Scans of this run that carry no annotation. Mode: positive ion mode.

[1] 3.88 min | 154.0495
92.973 (84); 98.062 (81); 108.044 (999); 109.044 (139); 118.929 (85); 129.065 (85); 136.038 (594); 137.044 (69); 141.039 (96); 142.054 (74)

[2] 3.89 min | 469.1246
138.090 (84); 182.080 (81); 298.069 (227); 299.102 (844); 300.105 (83); 317.113 (999); 318.116 (110); 335.125 (124); 433.104 (119); 451.113 (240)

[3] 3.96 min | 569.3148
129.101 (41); 136.074 (34); 180.068 (23); 185.165 (41); 213.161 (45); 245.113 (125); 326.170 (23); 534.138 (23); 552.165 (28); 569.315 (999)

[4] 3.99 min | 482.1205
136.040 (56); 148.039 (578); 149.043 (67); 166.050 (999); 167.054 (104); 215.138 (63); 299.068 (56); 464.108 (64); 465.117 (51); 482.119 (56)

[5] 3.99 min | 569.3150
136.077 (62); 156.081 (63); 166.053 (64); 180.095 (58); 199.180 (56); 213.126 (63); 229.154 (69); 231.097 (132); 245.112 (177); 569.315 (999)

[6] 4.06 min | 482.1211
136.039 (55); 148.039 (531); 149.042 (71); 166.050 (999); 167.052 (137); 299.067 (81); 317.080 (44); 448.116 (40); 464.109 (38); 482.123 (62)

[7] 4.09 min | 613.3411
120.078 (39); 201.123 (47); 387.225 (44); 432.120 (70); 450.129 (90); 451.135 (42); 468.141 (170); 469.142 (80); 611.237 (41); 613.341 (999)

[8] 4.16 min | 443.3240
180.102 (884); 185.164 (999); 199.182 (949); 213.161 (533); 217.155 (676); 227.176 (622); 229.154 (416); 405.111 (501); 406.110 (480); 423.132 (438)

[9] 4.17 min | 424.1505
120.081 (244); 388.129 (999); 389.077 (634); 389.134 (215); 390.081 (300); 391.062 (237); 406.142 (900); 407.088 (409); 407.143 (245); 424.152 (300)

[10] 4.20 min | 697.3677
129.102 (58); 136.074 (61); 155.076 (87); 165.053 (80); 178.052 (63); 317.115 (406); 318.116 (87); 474.228 (95); 475.231 (55); 697.366 (999)

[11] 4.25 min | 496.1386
162.056 (629); 180.066 (999); 180.102 (92); 181.070 (138); 281.057 (177); 299.068 (530); 300.071 (137); 317.078 (460); 318.078 (101); 475.267 (89)

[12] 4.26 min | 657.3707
120.081 (118); 136.078 (115); 157.090 (109); 229.124 (198); 229.155 (138); 273.125 (182); 317.113 (127); 476.207 (114); 655.306 (153); 657.371 (999)

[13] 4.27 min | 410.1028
290.094 (66); 318.090 (69); 320.069 (170); 330.090 (103); 346.087 (111); 374.080 (999); 375.082 (238); 392.092 (910); 393.094 (144); 410.102 (210)

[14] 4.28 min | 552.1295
136.076 (244); 444.095 (243); 470.102 (413); 488.112 (223); 498.099 (360); 516.109 (562); 517.109 (249); 534.118 (699); 535.121 (438); 552.129 (999)

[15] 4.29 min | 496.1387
120.082 (203); 146.027 (111); 160.038 (121); 162.056 (503); 164.035 (190); 180.067 (999); 281.060 (136); 299.068 (496); 317.080 (343); 475.268 (141)

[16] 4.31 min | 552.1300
146.081 (213); 180.102 (277); 188.072 (294); 470.101 (413); 488.115 (290); 498.094 (314); 516.108 (400); 534.120 (608); 535.126 (233); 552.131 (999)

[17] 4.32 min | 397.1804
117.071 (45); 118.066 (154); 130.067 (43); 144.082 (53); 164.072 (161); 190.088 (706); 191.091 (76); 351.174 (999); 352.177 (182); 397.179 (65)

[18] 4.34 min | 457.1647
299.105 (901); 317.115 (999); 393.146 (86); 403.132 (463); 404.135 (159); 421.143 (677); 422.147 (184); 439.153 (716); 440.158 (229); 457.165 (206)

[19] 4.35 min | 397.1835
117.071 (78); 118.067 (230); 144.082 (74); 146.098 (66); 164.073 (218); 190.090 (934); 191.091 (131); 351.177 (999); 352.178 (226); 397.180 (75)

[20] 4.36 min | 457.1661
299.105 (999); 317.116 (903); 359.146 (133); 403.133 (557); 404.138 (192); 421.145 (771); 422.146 (228); 439.153 (802); 440.157 (164); 457.164 (142)

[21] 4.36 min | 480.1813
120.083 (178); 319.075 (623); 337.085 (999); 338.089 (182); 355.096 (466); 444.161 (300); 462.096 (276); 462.172 (908); 463.173 (233); 480.179 (389)

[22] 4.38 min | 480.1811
164.035 (210); 319.075 (727); 337.084 (815); 355.096 (352); 412.096 (250); 430.108 (293); 444.157 (338); 462.171 (999); 463.172 (395); 480.181 (644)

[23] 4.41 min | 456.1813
301.086 (579); 319.094 (460); 400.060 (399); 403.132 (371); 418.072 (301); 420.159 (472); 421.143 (994); 422.146 (296); 438.170 (386); 439.154 (999)

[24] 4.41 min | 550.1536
174.059 (493); 180.103 (521); 335.102 (321); 352.105 (336); 361.081 (324); 379.095 (999); 380.099 (408); 397.107 (537); 516.100 (330); 532.137 (350)

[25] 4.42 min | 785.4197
155.076 (88); 187.142 (69); 243.088 (89); 249.124 (74); 351.177 (77); 357.144 (69); 410.108 (106); 450.118 (71); 782.319 (69); 785.420 (999)

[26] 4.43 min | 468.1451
224.034 (106); 414.113 (158); 430.103 (117); 432.123 (999); 433.126 (318); 434.128 (102); 448.113 (89); 450.135 (921); 451.136 (337); 468.142 (389)

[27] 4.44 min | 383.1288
149.059 (111); 180.102 (118); 220.134 (107); 347.106 (999); 348.105 (340); 349.094 (107); 365.116 (581); 366.116 (290); 367.093 (121); 383.125 (140)

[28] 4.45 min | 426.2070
178.051 (242); 180.105 (699); 181.106 (233); 273.125 (369); 388.096 (632); 394.179 (999); 395.183 (238); 406.107 (453); 409.074 (289); 410.138 (273)

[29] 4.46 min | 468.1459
377.083 (56); 378.113 (77); 404.130 (73); 414.113 (103); 432.124 (759); 433.126 (220); 450.135 (999); 451.138 (256); 452.141 (60); 468.146 (294)

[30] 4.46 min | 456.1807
166.088 (522); 301.084 (353); 400.057 (485); 403.132 (552); 418.068 (430); 420.129 (373); 421.143 (999); 438.132 (594); 438.172 (329); 439.155 (880)

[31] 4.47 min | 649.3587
120.082 (160); 129.105 (162); 173.090 (159); 180.102 (300); 229.123 (159); 233.167 (193); 329.123 (218); 385.097 (147); 647.223 (137); 649.359 (999)

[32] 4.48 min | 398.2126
138.093 (209); 190.089 (748); 241.100 (310); 259.111 (480); 260.117 (206); 273.127 (238); 351.175 (727); 352.177 (217); 381.185 (384); 398.212 (999)

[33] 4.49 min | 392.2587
110.072 (379); 120.083 (999); 129.104 (457); 166.093 (525); 180.104 (445); 199.182 (979); 212.078 (416); 233.165 (511); 359.111 (490); 374.120 (416)

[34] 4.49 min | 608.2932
126.090 (288); 180.102 (635); 212.072 (353); 229.123 (491); 288.102 (315); 303.089 (585); 444.215 (448); 445.218 (268); 592.166 (573); 608.291 (999)

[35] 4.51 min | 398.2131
190.089 (349); 199.089 (191); 241.101 (363); 259.111 (451); 272.132 (460); 273.130 (258); 351.175 (360); 354.197 (237); 381.186 (390); 398.213 (999)

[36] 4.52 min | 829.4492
120.082 (130); 136.076 (153); 141.056 (123); 180.105 (223); 305.186 (125); 317.117 (129); 352.205 (113); 492.184 (147); 501.282 (113); 829.450 (999)

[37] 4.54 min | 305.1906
108.082 (187); 120.082 (133); 121.090 (74); 124.077 (184); 138.093 (218); 162.093 (108); 166.088 (207); 180.104 (999); 181.107 (130); 245.169 (196)

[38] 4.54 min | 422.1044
180.105 (127); 386.082 (999); 387.085 (289); 388.089 (60); 402.208 (51); 404.094 (653); 405.098 (158); 406.098 (58); 420.214 (57); 422.104 (184)

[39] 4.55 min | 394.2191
124.078 (90); 180.104 (803); 181.107 (77); 190.089 (285); 212.109 (87); 241.099 (86); 259.112 (78); 272.132 (999); 273.131 (112); 351.175 (393)

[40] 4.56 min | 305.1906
108.082 (175); 120.082 (140); 121.090 (121); 124.077 (182); 138.093 (168); 162.093 (152); 166.089 (171); 180.104 (999); 181.108 (130); 245.168 (241)

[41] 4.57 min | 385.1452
180.104 (84); 265.062 (61); 305.133 (101); 321.127 (83); 347.109 (74); 349.123 (999); 350.126 (178); 367.134 (711); 368.138 (111); 385.141 (70)

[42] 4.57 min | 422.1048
180.103 (192); 358.086 (103); 386.082 (999); 387.082 (313); 388.095 (103); 404.094 (817); 405.098 (215); 406.106 (126); 420.223 (102); 422.105 (109)

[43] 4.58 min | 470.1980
377.153 (307); 420.162 (999); 421.165 (327); 432.123 (501); 433.128 (247); 438.171 (700); 439.173 (231); 450.138 (660); 451.141 (199); 468.148 (203)

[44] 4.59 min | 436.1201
180.103 (41); 372.100 (48); 400.098 (999); 401.101 (312); 402.082 (46); 418.109 (754); 419.112 (189); 420.096 (30); 420.108 (34); 436.120 (206)

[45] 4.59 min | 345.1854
180.103 (76); 194.083 (91); 197.111 (104); 213.141 (88); 227.158 (65); 257.132 (127); 271.147 (125); 285.164 (297); 286.169 (149); 345.185 (999)

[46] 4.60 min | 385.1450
180.105 (208); 181.106 (82); 220.136 (79); 229.137 (220); 237.161 (68); 265.065 (71); 347.106 (68); 349.123 (999); 350.127 (134); 367.133 (511)

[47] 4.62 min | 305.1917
108.083 (142); 120.083 (120); 121.090 (95); 124.078 (165); 138.093 (215); 162.094 (115); 166.088 (170); 180.105 (999); 181.108 (116); 245.169 (187)

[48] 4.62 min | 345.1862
194.085 (67); 213.143 (91); 227.159 (93); 257.132 (104); 271.148 (119); 273.164 (61); 285.165 (293); 286.171 (168); 327.175 (87); 345.187 (999)

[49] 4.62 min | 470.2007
360.141 (100); 376.150 (109); 392.165 (164); 402.151 (236); 420.162 (999); 421.165 (232); 432.127 (262); 438.174 (583); 439.178 (224); 450.137 (302)

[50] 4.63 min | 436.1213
120.082 (64); 154.054 (56); 398.088 (52); 400.099 (999); 401.102 (293); 402.086 (90); 418.110 (832); 419.112 (216); 420.088 (97); 436.122 (238)

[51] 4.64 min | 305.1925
108.082 (180); 120.083 (115); 121.090 (85); 124.078 (150); 138.094 (196); 162.094 (95); 166.089 (145); 180.105 (999); 181.108 (124); 245.169 (203)

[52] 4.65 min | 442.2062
267.082 (156); 285.092 (335); 299.107 (148); 301.160 (430); 303.104 (314); 406.184 (999); 407.179 (277); 424.195 (939); 425.197 (313); 442.206 (726)

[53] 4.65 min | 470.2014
150.059 (443); 402.150 (361); 420.164 (999); 421.164 (455); 432.126 (612); 433.136 (289); 438.173 (636); 439.174 (575); 450.137 (313); 454.198 (211)

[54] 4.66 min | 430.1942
133.067 (519); 180.104 (274); 188.074 (179); 230.086 (267); 248.095 (393); 255.118 (218); 266.107 (530); 268.103 (249); 273.129 (450); 286.113 (999)

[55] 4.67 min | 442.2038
225.068 (134); 285.091 (353); 301.158 (244); 303.102 (259); 304.108 (140); 406.182 (999); 407.178 (354); 424.193 (951); 425.191 (237); 442.204 (875)

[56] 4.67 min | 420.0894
180.107 (24); 328.078 (37); 340.078 (61); 356.073 (68); 384.068 (999); 385.070 (234); 386.079 (94); 402.078 (535); 403.079 (112); 404.092 (66)

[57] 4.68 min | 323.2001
108.082 (629); 124.078 (72); 138.094 (188); 150.093 (86); 156.105 (86); 166.088 (169); 168.104 (393); 180.105 (999); 181.107 (107); 245.169 (151)

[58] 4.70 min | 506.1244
452.093 (323); 453.096 (122); 454.098 (39); 470.103 (740); 471.106 (262); 472.111 (79); 488.114 (999); 489.116 (341); 490.124 (111); 506.123 (346)

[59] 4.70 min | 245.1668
108.041 (264); 109.054 (251); 135.035 (249); 144.096 (254); 160.074 (282); 172.074 (404); 173.064 (420); 200.072 (450); 202.087 (348); 228.065 (999)

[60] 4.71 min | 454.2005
255.114 (61); 311.106 (999); 312.112 (711); 313.116 (156); 329.116 (734); 330.124 (966); 331.127 (179); 419.056 (57); 436.192 (77); 454.202 (213)

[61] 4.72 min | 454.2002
166.087 (98); 311.104 (999); 312.111 (728); 313.115 (155); 329.115 (800); 330.122 (967); 331.126 (157); 401.044 (64); 436.189 (82); 454.199 (182)

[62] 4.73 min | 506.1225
180.103 (38); 452.092 (467); 453.094 (170); 470.101 (975); 471.103 (314); 472.107 (72); 488.112 (999); 489.115 (329); 490.121 (69); 506.122 (495)

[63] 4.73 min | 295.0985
107.050 (580); 120.080 (404); 133.064 (839); 147.081 (476); 207.079 (386); 210.070 (476); 225.094 (451); 235.123 (411); 248.118 (506); 267.105 (999)

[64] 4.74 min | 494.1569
148.040 (244); 166.051 (245); 180.103 (209); 456.085 (199); 458.137 (999); 459.141 (343); 474.094 (178); 476.146 (955); 477.148 (287); 494.157 (423)

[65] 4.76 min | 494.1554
148.039 (247); 166.051 (371); 180.101 (451); 305.059 (217); 458.096 (448); 458.135 (652); 459.133 (293); 476.144 (999); 477.147 (280); 494.161 (399)

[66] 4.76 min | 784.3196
180.102 (235); 301.120 (999); 305.188 (466); 311.140 (505); 434.173 (628); 435.175 (199); 454.198 (283); 599.253 (300); 740.330 (436); 741.334 (372)

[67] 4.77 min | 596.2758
166.089 (57); 180.102 (204); 185.130 (99); 215.140 (50); 284.199 (63); 292.098 (999); 293.100 (139); 294.094 (63); 305.189 (81); 434.227 (50)

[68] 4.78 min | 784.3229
180.103 (439); 301.120 (999); 305.187 (520); 311.139 (807); 312.146 (326); 434.172 (995); 454.198 (355); 599.244 (336); 740.334 (884); 741.331 (438)

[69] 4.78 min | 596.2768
180.103 (262); 185.129 (137); 280.114 (54); 284.196 (85); 292.098 (999); 293.102 (188); 294.095 (78); 299.100 (61); 397.288 (63); 452.149 (54)

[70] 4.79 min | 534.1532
178.051 (117); 180.103 (240); 181.108 (75); 345.090 (842); 346.092 (202); 363.099 (999); 364.103 (342); 381.109 (795); 382.113 (208); 516.114 (85)

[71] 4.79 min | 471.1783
130.065 (575); 180.102 (601); 182.094 (640); 299.102 (767); 347.172 (634); 417.146 (606); 420.158 (999); 435.155 (508); 438.172 (816); 453.171 (623)

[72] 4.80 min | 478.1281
146.025 (78); 164.035 (130); 180.102 (322); 442.106 (999); 443.109 (323); 444.112 (122); 458.146 (61); 460.117 (714); 461.119 (226); 462.121 (53)

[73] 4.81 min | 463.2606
110.069 (124); 116.072 (167); 120.081 (329); 162.094 (145); 164.073 (152); 180.101 (469); 207.114 (999); 208.115 (144); 235.109 (330); 428.091 (235)

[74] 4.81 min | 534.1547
120.081 (116); 136.080 (124); 180.103 (278); 345.087 (440); 346.092 (246); 363.100 (999); 364.102 (276); 381.109 (466); 382.113 (185); 496.116 (116)

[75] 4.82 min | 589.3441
133.087 (611); 164.032 (416); 180.101 (999); 344.144 (324); 385.099 (374); 418.143 (458); 468.223 (508); 570.144 (395); 574.150 (428); 587.225 (386)

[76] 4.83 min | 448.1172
160.041 (81); 180.102 (72); 384.101 (118); 412.095 (973); 413.097 (290); 414.104 (93); 430.106 (999); 431.111 (277); 432.115 (62); 448.117 (347)

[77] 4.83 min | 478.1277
120.081 (67); 164.035 (117); 180.102 (252); 440.133 (78); 442.106 (999); 443.105 (290); 444.107 (65); 460.117 (716); 461.119 (175); 462.117 (77)

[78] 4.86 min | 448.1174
160.040 (28); 384.101 (77); 385.105 (29); 412.096 (999); 413.099 (271); 414.105 (61); 430.107 (904); 431.109 (223); 432.111 (43); 448.116 (285)

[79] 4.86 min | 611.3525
133.087 (386); 137.060 (218); 166.088 (256); 180.103 (547); 345.183 (721); 444.213 (249); 470.264 (905); 486.263 (642); 609.333 (242); 611.346 (999)

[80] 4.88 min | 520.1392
180.103 (264); 218.062 (92); 466.107 (454); 467.110 (193); 484.116 (999); 485.122 (252); 502.127 (942); 503.130 (320); 504.139 (128); 520.138 (415)

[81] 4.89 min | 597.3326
138.095 (57); 165.091 (58); 180.102 (999); 181.106 (138); 275.141 (285); 292.098 (93); 293.150 (149); 305.189 (113); 595.262 (57); 597.333 (169)

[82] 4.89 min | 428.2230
168.100 (239); 227.101 (238); 242.130 (891); 243.114 (490); 255.115 (604); 273.126 (999); 302.148 (205); 303.135 (400); 350.185 (494); 368.201 (314)

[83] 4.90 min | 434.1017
136.037 (175); 139.050 (196); 180.103 (112); 310.134 (111); 311.143 (104); 342.093 (110); 398.080 (999); 399.085 (194); 416.092 (401); 417.093 (167)

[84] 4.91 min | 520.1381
180.103 (179); 466.107 (490); 467.110 (150); 484.117 (985); 485.120 (327); 486.122 (71); 502.128 (999); 503.130 (315); 504.136 (99); 520.139 (406)

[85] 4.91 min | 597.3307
180.103 (999); 181.105 (92); 274.118 (76); 275.140 (496); 276.139 (66); 293.153 (164); 305.191 (95); 434.229 (114); 595.340 (70); 597.336 (101)

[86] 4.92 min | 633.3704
120.082 (125); 133.087 (116); 180.101 (271); 185.163 (136); 213.161 (375); 326.243 (138); 343.165 (999); 344.173 (716); 469.254 (162); 512.241 (217)

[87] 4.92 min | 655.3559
110.071 (118); 133.087 (142); 180.103 (241); 210.114 (114); 327.204 (123); 454.199 (277); 456.212 (212); 652.339 (203); 652.854 (126); 655.354 (999)

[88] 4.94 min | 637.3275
180.104 (51); 343.168 (378); 344.176 (999); 345.178 (287); 346.182 (35); 469.259 (237); 470.265 (54); 512.242 (168); 513.245 (36); 637.327 (321)

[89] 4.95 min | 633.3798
180.103 (89); 185.165 (80); 213.162 (96); 271.148 (57); 283.109 (45); 343.168 (617); 344.176 (999); 345.180 (46); 469.260 (275); 512.239 (187)

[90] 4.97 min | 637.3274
180.103 (83); 271.145 (34); 343.168 (404); 344.176 (999); 345.178 (241); 469.258 (227); 470.264 (67); 512.243 (138); 513.245 (76); 637.327 (310)

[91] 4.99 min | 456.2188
108.082 (131); 150.092 (111); 168.103 (444); 285.126 (340); 313.121 (999); 314.124 (180); 331.133 (508); 332.134 (105); 438.206 (302); 456.217 (641)

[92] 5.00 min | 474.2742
136.088 (192); 154.050 (59); 168.102 (77); 180.103 (167); 182.094 (999); 183.097 (232); 346.183 (85); 442.104 (88); 460.117 (58); 474.279 (122)

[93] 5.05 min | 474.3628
136.088 (307); 156.078 (230); 180.105 (585); 182.095 (999); 213.102 (229); 345.180 (302); 346.189 (364); 442.107 (362); 460.128 (339); 474.364 (641)

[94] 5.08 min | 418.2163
120.080 (118); 249.140 (70); 294.139 (999); 295.143 (239); 382.084 (52); 383.104 (49); 384.066 (412); 385.073 (50); 402.077 (182); 416.317 (63)

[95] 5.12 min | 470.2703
126.093 (65); 166.088 (112); 180.103 (58); 272.153 (42); 285.163 (76); 344.177 (76); 345.185 (999); 346.188 (224); 435.159 (44); 470.270 (500)

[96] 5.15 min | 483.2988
157.101 (474); 171.119 (441); 180.104 (401); 211.149 (350); 323.239 (355); 341.252 (403); 369.246 (564); 387.255 (999); 388.258 (408); 411.258 (448)

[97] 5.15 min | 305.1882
105.070 (168); 121.088 (205); 136.110 (159); 138.093 (179); 144.082 (165); 166.089 (197); 180.103 (999); 181.105 (186); 245.165 (197); 281.094 (150)

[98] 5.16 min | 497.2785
147.116 (207); 159.116 (254); 183.116 (236); 184.074 (999); 185.134 (233); 201.126 (189); 355.229 (230); 359.225 (270); 383.226 (194); 479.267 (232)

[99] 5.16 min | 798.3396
180.103 (215); 301.119 (999); 302.122 (189); 460.153 (245); 478.200 (144); 492.179 (194); 625.236 (147); 766.316 (701); 767.314 (242); 798.338 (220)

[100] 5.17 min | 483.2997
119.087 (255); 135.118 (274); 157.104 (295); 159.117 (289); 161.097 (279); 171.117 (326); 180.102 (348); 259.172 (280); 369.244 (456); 387.255 (999)

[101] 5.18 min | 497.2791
145.102 (380); 180.102 (881); 184.075 (999); 185.094 (333); 341.214 (445); 359.221 (575); 383.225 (442); 401.233 (611); 419.246 (393); 476.365 (435)

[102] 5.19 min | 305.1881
121.090 (239); 124.077 (255); 129.069 (126); 131.085 (130); 135.032 (148); 180.103 (999); 181.109 (347); 217.172 (140); 275.118 (135); 299.121 (144)

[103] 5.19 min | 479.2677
133.104 (464); 146.025 (560); 157.106 (431); 164.036 (599); 180.103 (553); 201.131 (474); 243.146 (403); 355.126 (431); 442.109 (999); 460.120 (429)

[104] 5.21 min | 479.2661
136.041 (412); 164.038 (607); 175.113 (484); 180.102 (999); 202.088 (562); 239.147 (377); 271.167 (409); 343.133 (377); 387.251 (535); 442.105 (515)

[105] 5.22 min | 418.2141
130.064 (86); 168.101 (82); 235.122 (74); 294.138 (555); 295.146 (999); 296.147 (246); 383.098 (81); 384.064 (448); 402.075 (206); 403.083 (86)

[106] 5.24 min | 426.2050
180.103 (168); 186.055 (610); 208.061 (484); 222.031 (289); 246.147 (165); 254.057 (167); 310.082 (174); 376.167 (999); 377.167 (217); 394.178 (402)

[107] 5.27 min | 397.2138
107.049 (338); 166.087 (999); 180.103 (221); 190.089 (168); 231.150 (321); 272.129 (455); 363.064 (293); 363.133 (351); 381.075 (221); 381.141 (230)

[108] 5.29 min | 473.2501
124.076 (58); 168.068 (80); 168.104 (29); 180.103 (999); 181.106 (136); 303.172 (200); 304.174 (49); 347.162 (195); 348.166 (39); 470.162 (38)

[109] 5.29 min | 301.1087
91.055 (87); 124.072 (82); 133.082 (114); 153.042 (164); 159.061 (109); 180.102 (152); 241.137 (99); 255.114 (126); 283.109 (999); 284.110 (316)

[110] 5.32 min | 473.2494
108.045 (40); 168.065 (85); 168.102 (62); 180.103 (999); 181.106 (122); 303.173 (180); 304.176 (47); 345.183 (32); 347.162 (146); 348.165 (33)

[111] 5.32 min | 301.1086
106.069 (154); 138.089 (209); 166.081 (171); 180.103 (280); 185.072 (152); 201.099 (261); 255.113 (335); 283.109 (999); 284.084 (152); 284.115 (229)

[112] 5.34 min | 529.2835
130.066 (999); 131.069 (98); 138.091 (56); 166.085 (76); 180.101 (96); 273.123 (352); 274.126 (93); 275.139 (254); 400.225 (572); 401.225 (153)

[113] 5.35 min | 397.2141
107.051 (248); 166.086 (999); 167.090 (205); 180.100 (280); 190.086 (193); 272.128 (423); 291.175 (226); 363.138 (388); 381.068 (207); 381.146 (214)

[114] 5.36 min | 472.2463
124.075 (48); 166.087 (26); 168.066 (92); 168.103 (29); 180.103 (999); 181.105 (111); 303.170 (204); 304.178 (33); 347.162 (187); 348.164 (32)

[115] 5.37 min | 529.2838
130.066 (999); 131.068 (118); 148.112 (86); 180.102 (205); 261.124 (77); 273.124 (314); 274.129 (86); 275.140 (308); 400.224 (906); 401.227 (178)

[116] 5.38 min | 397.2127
107.050 (504); 166.087 (999); 180.101 (335); 272.131 (407); 273.132 (327); 291.167 (307); 351.172 (323); 363.067 (394); 363.132 (500); 381.151 (306)

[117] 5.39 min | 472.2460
124.076 (42); 138.092 (29); 168.066 (65); 168.103 (40); 180.102 (999); 181.105 (133); 303.172 (172); 347.162 (164); 348.164 (44); 470.166 (27)

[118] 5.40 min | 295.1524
124.078 (430); 131.050 (329); 149.060 (935); 166.084 (341); 211.125 (493); 225.141 (316); 261.115 (999); 271.146 (354); 279.122 (287); 285.156 (808)

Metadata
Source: Homo sapiens
Acquired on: maXis
Study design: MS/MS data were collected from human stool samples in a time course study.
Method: maXis instrument, MS/MS
Material: stool
Data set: Human Stool Study from Human Stool
Tags: Human, Time Course, Stool
